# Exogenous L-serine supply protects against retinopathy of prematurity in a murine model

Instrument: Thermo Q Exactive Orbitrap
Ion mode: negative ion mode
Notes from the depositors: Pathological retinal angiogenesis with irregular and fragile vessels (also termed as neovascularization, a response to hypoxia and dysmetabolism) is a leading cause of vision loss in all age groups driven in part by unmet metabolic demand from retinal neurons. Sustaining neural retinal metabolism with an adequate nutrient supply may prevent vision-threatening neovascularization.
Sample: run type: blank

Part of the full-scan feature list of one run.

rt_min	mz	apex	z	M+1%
11.85	210.077	6.7e3	-	-
11.85	262.906	6.6e3	-	-
11.85	137.034	6.2e3	-	-
11.85	106.059	6.1e3	-	-
11.85	161.082	6.1e3	-	-
11.85	214.072	5.6e3	-	-
11.85	278.880	5.4e3	-	-
11.85	173.045	5.4e3	-	-
11.85	93.008	5.4e3	-	-
11.88	162.959	2.3e4	-	-
11.88	134.046	1.0e4	-	-
11.88	238.887	9.8e3	-	-
11.88	76.981	6.6e3	-	-
11.88	136.862	6.5e3	-	-
11.90	94.996	2.3e4	-	-
11.90	228.930	1.4e4	-	-
11.90	168.947	1.3e4	-	-
11.90	172.998	1.2e4	-	-
11.90	220.886	9.7e3	-	-
11.90	150.937	9.5e3	-	-
11.90	104.034	5.6e3	-	-
11.92	274.103	3.1e4	-	-
11.92	234.931	1.8e4	-	-
11.92	222.913	1.7e4	-	-
11.92	188.964	1.3e4	-	-
11.92	250.905	1.1e4	-	-
11.92	149.046	7.6e3	-	-
11.92	296.085	6.3e3	-	-
11.92	97.039	6.0e3	-	-
11.95	140.009	1.5e4	-	-
11.95	154.911	6.2e3	-	-
11.97	233.923	3.1e4	1	16
11.97	370.867	1.0e4	-	-
11.97	311.900	9.9e3	-	-
11.97	136.861	7.4e3	-	-
11.97	157.988	5.4e3	-	-
11.99	221.029	2.6e4	-	-
11.99	256.960	2.3e4	-	-
11.99	234.920	1.9e4	-	-
11.99	172.916	1.5e4	-	-
11.99	137.026	1.3e4	-	-
11.99	198.990	1.2e4	-	-
11.99	337.905	9.5e3	-	-
12.02	175.953	6.4e3	-	-
12.02	203.055	5.4e3	-	-
12.04	152.043	2.7e4	-	-
12.04	283.112	2.1e4	-	-
12.04	192.035	1.1e4	-	-
12.04	186.018	9.4e3	-	-
12.04	168.016	7.9e3	-	-
12.04	172.998	7.8e3	-	-
12.04	273.981	7.5e3	-	-
12.04	304.026	6.9e3	-	-
12.04	277.999	6.8e3	-	-
12.04	326.008	6.6e3	-	-
12.04	487.176	5.6e3	-	-
12.04	273.007	5.5e3	-	-
12.04	288.981	5.5e3	-	-
12.06	94.963	2.2e4	-	-
12.06	94.996	2.0e4	-	-
12.06	118.992	7.2e3	-	-
12.06	314.086	6.5e3	-	-
12.06	223.009	6.5e3	-	-
12.06	320.094	6.4e3	-	-
12.06	341.007	6.3e3	-	-
12.06	299.096	5.9e3	-	-
12.06	76.956	5.7e3	-	-
12.08	313.112	2.8e4	-	-
12.08	183.016	1.6e4	-	-
12.08	207.035	1.4e4	-	-
12.08	320.025	1.1e4	-	-
12.08	361.073	9.5e3	-	-
12.08	175.023	9.0e3	-	-
12.08	201.018	8.8e3	-	-
12.08	378.992	7.1e3	-	-
12.11	147.028	2.9e4	-	-
12.11	205.866	2.3e4	-	-
12.11	82.953	1.8e4	-	-
12.11	397.003	1.7e4	-	-
12.11	305.010	1.5e4	-	-
12.11	229.082	1.4e4	-	-
12.11	250.020	1.3e4	-	-
12.11	296.007	1.2e4	-	-
12.11	285.798	1.2e4	-	-
12.11	125.034	8.5e3	-	-
12.11	101.071	5.5e3	-	-
12.13	198.863	3.5e4	-	-
12.13	185.867	2.0e4	-	-
12.13	113.034	1.7e4	-	-
12.13	163.023	1.2e4	-	-
12.13	193.034	1.2e4	-	-
12.13	342.996	9.7e3	-	-
12.13	114.018	8.6e3	-	-
12.13	146.057	8.6e3	-	-
12.13	345.129	8.3e3	-	-
12.13	235.990	8.1e3	-	-
12.13	296.762	7.4e3	-	-
12.13	233.076	7.4e3	-	-
12.13	500.151	6.7e3	-	-
12.13	276.798	6.4e3	-	-
12.15	236.987	2.9e4	-	-
12.15	207.828	2.4e4	-	-
12.15	149.008	1.4e4	-	-
12.15	471.117	1.1e4	-	-
12.15	154.964	8.5e3	-	-
12.15	261.037	7.2e3	-	-
12.15	245.042	6.6e3	-	-
12.15	327.189	6.3e3	-	-
12.15	280.993	6.2e3	-	-
12.15	336.998	6.1e3	-	-
12.15	384.978	5.8e3	-	-
12.17	243.037	2.8e4	-	-
12.17	513.164	2.2e4	1	26
12.17	196.927	1.5e4	-	-
12.17	284.994	1.1e4	-	-
12.17	190.034	7.1e3	-	-
12.17	183.010	7.0e3	-	-
12.17	341.205	6.1e3	-	-
12.17	353.214	6.1e3	-	-
12.17	136.990	5.4e3	-	-
12.19	235.912	3.3e4	-	-
12.19	485.132	3.2e4	1	21
12.19	294.879	3.1e4	-	-
12.19	499.148	2.8e4	-	-
12.19	253.922	2.6e4	1	22
12.19	139.005	2.4e4	-	-
12.19	258.949	2.1e4	-	-
12.19	435.124	1.8e4	-	-
12.19	390.867	1.7e4	-	-
12.19	313.889	1.6e4	-	-
12.19	246.949	1.6e4	-	-
12.19	439.084	1.1e4	-	-
12.19	314.887	1.1e4	-	-
12.19	372.856	9.8e3	-	-
12.19	396.852	9.3e3	-	-
12.19	408.877	8.0e3	-	-
12.19	95.975	8.0e3	-	-
12.19	256.894	7.7e3	-	-
12.19	285.019	7.5e3	-	-
12.19	223.045	7.4e3	-	-
12.19	192.918	5.7e3	-	-
12.19	214.938	5.4e3	-	-
12.21	80.964	3.0e4	-	-
12.21	276.894	2.9e4	-	-
12.21	341.107	2.1e4	-	-
12.21	327.179	1.8e4	-	-
12.21	348.911	1.5e4	-	-
12.21	136.961	1.3e4	-	-
12.21	292.868	7.0e3	-	-
12.21	313.174	7.0e3	-	-
12.21	158.943	6.8e3	-	-
12.21	309.152	5.8e3	-	-
12.21	140.965	5.8e3	-	-
12.21	337.183	5.4e3	-	-
12.24	175.945	3.4e4	-	-
12.24	203.867	2.8e4	-	-
12.24	176.942	2.4e4	-	-
12.24	348.901	1.5e4	-	-
12.24	270.924	1.4e4	-	-
12.24	224.876	1.0e4	-	-
12.24	176.950	9.5e3	-	-
12.24	137.939	8.2e3	-	-
12.26	314.017	1.9e4	-	-
12.26	336.886	1.5e4	-	-
12.26	207.011	1.2e4	-	-
12.26	283.800	8.4e3	-	-
12.26	299.147	8.3e3	-	-
12.26	476.819	7.5e3	-	-
12.26	238.909	7.2e3	-	-
12.26	174.903	6.1e3	-	-
12.26	179.018	5.6e3	-	-
12.28	289.032	3.7e4	-	-
12.28	316.875	2.0e4	-	-
12.28	487.121	1.9e4	-	-
12.28	501.137	1.6e4	-	-
12.28	515.152	1.3e4	-	-
12.28	434.863	1.1e4	-	-
12.28	496.793	1.0e4	-	-
12.28	297.868	9.9e3	-	-
12.28	416.827	8.7e3	-	-
12.28	473.106	8.3e3	-	-
12.28	323.167	7.6e3	-	-
12.28	293.178	6.2e3	-	-
12.28	350.890	6.2e3	-	-
12.28	88.501	5.9e3	-	-
12.28	492.793	5.8e3	-	-
12.28	158.008	5.5e3	-	-
12.31	356.860	3.5e4	-	-
12.31	315.878	2.9e4	1	33
12.31	135.944	2.2e4	-	-
12.31	392.856	2.2e4	-	-
12.31	338.915	1.1e4	-	-
12.31	352.860	9.2e3	-	-
12.31	434.812	8.5e3	-	-
12.31	298.865	7.1e3	-	-
12.31	470.811	6.5e3	-	-
12.31	316.033	6.3e3	-	-
12.31	119.039	6.3e3	-	-
12.31	100.694	5.5e3	-	-
12.31	330.891	5.5e3	-	-
